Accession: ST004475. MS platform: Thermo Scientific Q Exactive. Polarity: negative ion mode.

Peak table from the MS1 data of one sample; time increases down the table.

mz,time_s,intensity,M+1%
175.025,776,5.7e4,-
240.871,778,3.8e4,-
205.035,778,3.7e4,-
196.976,780,4.6e4,-
140.964,781,1.5e5,-
293.997,781,3.7e4,-
156.999,781,1.1e5,-
184.098,781,8.9e4,-
96.939,781,7.4e4,-
136.892,781,6.7e4,-
114.934,781,6.0e4,-
129.077,781,4.9e4,-
83.001,781,3.8e4,-
135.051,781,3.7e4,-
154.940,781,3.7e4,-
74.024,782,2.8e5,-
99.926,782,1.7e5,-
196.895,782,9.7e4,-
102.056,782,8.4e4,-
115.921,782,7.1e4,-
159.939,782,6.0e4,-
118.051,782,4.2e4,-
121.041,782,4.1e4,-
118.927,782,3.1e4,-
158.939,783,3.4e5,-
111.009,783,2.9e5,-
195.906,783,2.8e5,10
194.030,783,2.3e5,-
134.895,783,2.1e5,-
294.993,783,1.5e5,-
117.929,783,1.4e5,-
160.935,783,1.4e5,-
236.953,783,9.8e4,-
192.911,783,9.7e4,-
505.988,783,8.7e4,-
196.902,783,4.2e4,-
131.091,783,4.1e4,-
272.883,783,4.0e4,-
173.009,783,3.5e4,-
336.887,783,3.6e4,-
132.924,783,3.4e4,-
174.934,783,3.2e4,-
179.038,784,2.1e5,-
190.936,785,3.4e4,-
194.946,786,1.5e5,-
97.000,788,8.4e4,-
159.965,788,5.4e4,-
155.063,788,4.0e4,-
105.955,788,3.1e4,-
78.981,788,3.1e4,-
174.947,788,2.7e5,-
198.918,788,3.5e4,-
96.939,789,7.5e4,-
156.999,789,1.2e5,-
98.974,789,5.2e4,-
176.936,793,7.3e4,-
156.998,794,1.1e5,-
129.077,795,3.1e4,-
141.070,797,1.3e5,-
156.998,798,1.2e5,-
179.038,798,2.2e5,-
140.964,798,1.4e5,-
88.040,800,7.2e4,-
118.051,800,5.4e4,-
83.001,800,4.1e4,-
140.963,801,1.5e5,-
154.940,801,4.1e4,-
141.071,803,1.5e5,-
141.071,805,1.5e5,-
140.963,808,1.5e5,-
96.939,808,5.4e4,-
83.001,808,3.6e4,-
141.071,810,1.4e5,-
157.123,812,2.0e5,-
156.998,812,1.2e5,-
96.939,815,5.0e4,-
154.940,815,4.0e4,-
141.071,818,1.5e5,-
97.000,818,4.9e4,-
155.063,818,4.1e4,-
98.974,818,3.1e4,-
156.998,820,1.4e5,-
96.939,821,4.4e4,-
140.963,822,1.2e5,-
98.974,827,3.1e4,-
105.955,828,3.1e4,-
141.071,830,1.5e5,-
140.963,832,1.5e5,-
96.939,832,4.4e4,-
154.940,832,4.2e4,-
83.001,832,3.7e4,-
120.987,832,3.1e4,-
97.000,834,4.4e4,-
155.064,834,4.0e4,-
141.070,838,1.5e5,-
129.092,842,7.3e4,-
101.061,842,9.4e4,-
141.071,844,1.5e5,-
96.939,845,4.0e4,-
143.108,846,1.7e5,-
140.963,846,1.5e5,-
111.020,847,3.3e5,-
98.025,847,3.0e5,-
141.070,847,1.7e5,-
116.035,847,1.5e5,-
92.034,847,8.5e4,-
130.051,847,8.5e4,-
140.962,847,7.4e4,-
144.067,847,6.3e4,-
118.051,847,5.9e4,-
76.012,847,4.8e4,-
127.015,847,4.2e4,-
121.072,847,3.3e4,-
89.051,847,3.2e4,-
83.001,854,3.6e4,-
141.070,856,1.5e5,-
156.998,856,1.3e5,-
155.064,857,4.0e4,-
141.071,861,1.2e5,-
154.941,863,4.0e4,-
140.963,864,1.6e5,-
280.957,871,4.2e4,-
141.071,874,1.3e5,-
140.963,875,1.5e5,-
154.940,875,4.3e4,-
83.001,876,3.6e4,-
117.056,878,3.4e5,-
116.035,878,2.9e5,-
124.052,878,2.1e5,-
171.066,878,1.9e5,-
131.071,878,1.9e5,-
130.051,878,1.8e5,-
92.975,878,1.7e5,-
144.067,878,1.6e5,-
158.082,878,1.6e5,-
269.212,878,1.5e5,-
112.041,878,1.4e5,-
92.034,878,1.4e5,-
118.051,878,1.2e5,-
145.087,878,1.1e5,-
137.036,878,1.1e5,-
100.004,878,1.0e5,-
271.228,878,9.9e4,-
213.150,878,9.2e4,-
297.243,878,8.5e4,-
159.103,878,8.0e4,-
72.993,878,7.5e4,-
173.118,878,6.7e4,-
83.049,878,6.2e4,-
127.015,878,5.9e4,-
255.197,878,5.7e4,-
94.972,878,5.6e4,-
116.973,878,5.4e4,-
139.020,878,4.3e4,-
197.082,878,3.6e4,-
305.023,878,3.6e4,-
239.129,878,3.5e4,-
153.017,878,3.5e4,-
187.134,878,3.4e4,-
102.020,878,3.3e4,-
294.179,878,3.2e4,-
112.015,878,3.2e4,-
162.020,878,3.2e4,-
155.063,881,4.2e4,-
179.038,883,2.2e5,-
141.071,883,1.4e5,-
105.955,883,3.5e4,-
204.971,883,5.8e4,-
140.963,884,1.5e5,-
156.998,885,1.3e5,-
141.070,886,1.5e5,-
154.940,887,4.3e4,-
97.001,892,3.5e4,-
141.071,893,1.5e5,-
140.963,895,1.5e5,-
340.924,895,3.4e4,-
246.981,896,5.2e4,-
158.082,900,6.4e4,-
172.098,900,4.3e4,-
156.998,903,1.3e5,-
141.070,904,1.1e5,-
276.932,909,3.3e4,-
198.954,910,7.4e4,-
98.025,914,3.4e5,-
116.035,914,2.0e5,-
130.051,914,1.1e5,-
124.052,914,9.6e4,-
144.067,914,9.5e4,-
92.034,914,8.7e4,-
90.028,914,8.5e4,14
118.051,914,7.8e4,-
158.082,914,6.8e4,-
172.098,914,5.0e4,-
83.001,914,4.9e4,-
127.015,914,3.9e4,-
94.951,916,3.1e4,-
156.999,917,1.2e5,-
155.064,917,4.1e4,-
140.963,918,1.2e5,-
141.071,919,1.5e5,-
217.108,919,3.2e4,-
105.955,921,4.2e4,-
155.947,921,3.1e4,-
96.939,922,5.0e4,-
278.000,923,3.9e4,-
136.863,923,3.8e4,-
141.070,924,1.8e5,-
226.801,924,3.4e4,-
127.897,924,1.9e5,-
224.803,924,7.9e4,-
158.939,925,1.7e5,-
132.868,925,1.5e5,-
134.865,925,8.6e4,-
134.866,925,6.4e4,-
205.072,925,5.5e4,-
314.946,925,3.9e4,-
174.955,926,4.1e4,-
196.994,927,6.2e4,-
140.963,929,1.7e5,-
173.957,929,6.9e4,16
299.006,929,3.1e4,-
505.988,930,4.1e4,-
154.947,931,3.0e5,-
174.992,931,1.8e5,-
213.015,931,5.6e4,-
215.838,931,1.3e5,-
118.051,931,7.5e4,-
114.020,931,5.8e4,-
174.955,931,4.6e4,-
132.982,931,3.4e4,-
74.024,932,2.9e5,-
102.056,932,1.2e5,-
88.040,932,9.1e4,-
87.020,932,4.9e4,-
191.056,932,9.2e4,-
260.976,932,9.2e4,-
96.939,932,8.5e4,-
217.836,932,6.2e4,-
313.931,932,3.9e4,-
96.976,933,2.0e5,-
298.931,933,6.5e4,-
303.145,933,3.1e4,-
143.916,934,1.0e5,-
163.025,934,8.7e4,-
98.972,934,8.7e4,-
198.918,934,7.5e4,-
173.009,934,6.7e4,-
205.035,934,6.0e4,-
177.040,934,5.6e4,-
254.959,934,4.3e4,-
175.025,934,4.1e4,-
189.040,934,3.9e4,-
118.927,934,3.7e4,-
121.041,934,3.6e4,-
276.895,934,3.1e4,-
219.051,934,3.1e4,-
216.928,934,3.2e5,-
134.895,934,2.1e5,-
99.926,934,1.6e5,-
117.929,934,1.3e5,-
314.905,934,1.3e5,-
336.887,934,9.4e4,-
136.892,934,7.4e4,-
412.882,934,7.0e4,-
114.934,934,6.6e4,-
98.956,934,3.7e4,-
274.872,935,1.4e5,-
197.895,935,1.0e5,-
179.056,935,7.0e4,-
115.004,935,5.5e4,-
356.862,935,4.3e4,-
293.176,935,3.5e5,-
99.047,935,2.9e5,-
120.035,935,2.8e5,-
186.104,935,2.7e5,-
124.052,935,2.6e5,-
213.150,935,2.6e5,-
199.097,935,2.4e5,-
269.212,935,2.3e5,-
224.166,935,2.1e5,-
297.243,935,2.0e5,-
159.965,935,1.7e5,-
113.061,935,1.7e5,-
271.228,935,1.6e5,-
184.098,935,1.5e5,-
164.072,935,1.4e5,-
185.118,935,1.4e5,-
352.213,935,1.4e5,-
165.078,935,1.3e5,-
215.051,935,1.2e5,-
158.082,935,1.2e5,-
145.087,935,1.1e5,-
243.124,935,1.1e5,-
173.082,935,1.0e5,-
159.103,935,1.0e5,-
144.045,935,9.9e4,-
150.056,935,9.7e4,-
144.067,935,9.7e4,-
199.134,935,9.3e4,-
124.040,935,9.2e4,-
173.118,935,9.1e4,-
108.046,935,8.5e4,-
172.098,935,8.1e4,-
167.071,935,7.8e4,-
241.108,935,7.4e4,-
299.202,935,7.3e4,-
127.077,935,6.8e4,-
257.139,935,6.2e4,-
242.080,935,6.2e4,-
225.113,935,6.1e4,-
155.108,935,5.9e4,-
227.165,935,5.9e4,-
227.129,935,5.7e4,-
137.072,935,5.7e4,-
122.061,935,5.5e4,-
140.977,935,5.5e4,-
80.963,935,5.5e4,-
301.217,935,5.2e4,-
165.067,935,5.0e4,-
239.129,935,4.8e4,-
213.113,935,4.5e4,-
137.061,935,4.4e4,-
317.160,935,4.0e4,-
154.087,935,3.9e4,-
148.044,935,3.9e4,-
94.972,935,3.8e4,-
331.176,935,3.8e4,-
140.072,935,3.6e4,-
92.025,935,3.5e4,-
231.124,935,3.4e4,-
95.050,935,3.3e4,-
434.864,935,3.3e4,-
104.035,935,3.1e4,-
305.161,935,3.1e4,-
292.923,936,8.4e4,-
191.106,936,5.3e4,-
174.937,936,4.8e4,-
168.043,936,4.4e4,-
141.071,937,1.2e5,-
236.903,937,8.9e4,-
314.880,937,8.0e4,-
158.925,937,4.1e4,-
155.064,937,4.1e4,-
156.936,937,3.2e4,-
96.939,938,2.1e5,-
224.166,938,1.9e5,-
269.212,938,1.8e5,-
213.150,938,1.8e5,-
271.228,938,9.8e4,-
221.155,938,8.9e4,-
215.051,938,7.1e4,-
257.139,938,5.9e4,-
153.092,938,3.2e4,-
140.035,938,3.2e4,-
115.921,939,3.7e4,-
194.030,940,2.9e5,-
280.910,940,4.2e4,-
165.078,940,2.0e5,-
346.260,940,1.6e5,-
352.213,940,1.4e5,-
97.041,940,7.0e4,-
143.092,940,6.9e4,-
111.057,940,6.4e4,-
151.051,940,6.4e4,-
138.067,940,5.0e4,-
110.036,940,4.4e4,-
153.067,940,4.1e4,-
147.066,940,3.5e4,-
152.083,940,3.3e4,-
127.051,940,3.3e4,-
171.087,940,3.2e4,-
358.887,940,3.2e4,-
112.051,940,3.1e4,-
96.939,941,9.6e4,-
121.072,941,3.5e4,-
78.937,941,3.3e4,-
173.957,942,7.1e4,-
190.936,942,3.9e4,-
175.946,943,9.0e4,-
200.943,945,1.1e5,-
278.921,946,6.8e4,-
417.322,946,5.7e4,-
303.233,946,4.6e4,-
270.935,946,4.0e4,-
356.898,946,3.2e4,-
156.998,947,2.2e5,-
269.212,948,1.0e5,-
213.150,948,7.1e4,-
154.941,948,7.0e4,-
224.166,948,6.9e4,-
297.243,948,6.8e4,-
271.228,948,4.6e4,-
145.098,948,4.5e4,-
98.025,949,2.6e5,-
116.035,949,1.5e5,-
92.035,949,1.0e5,-
130.051,949,8.1e4,-
118.051,949,7.7e4,-
144.067,949,6.1e4,-
197.012,949,3.3e4,-
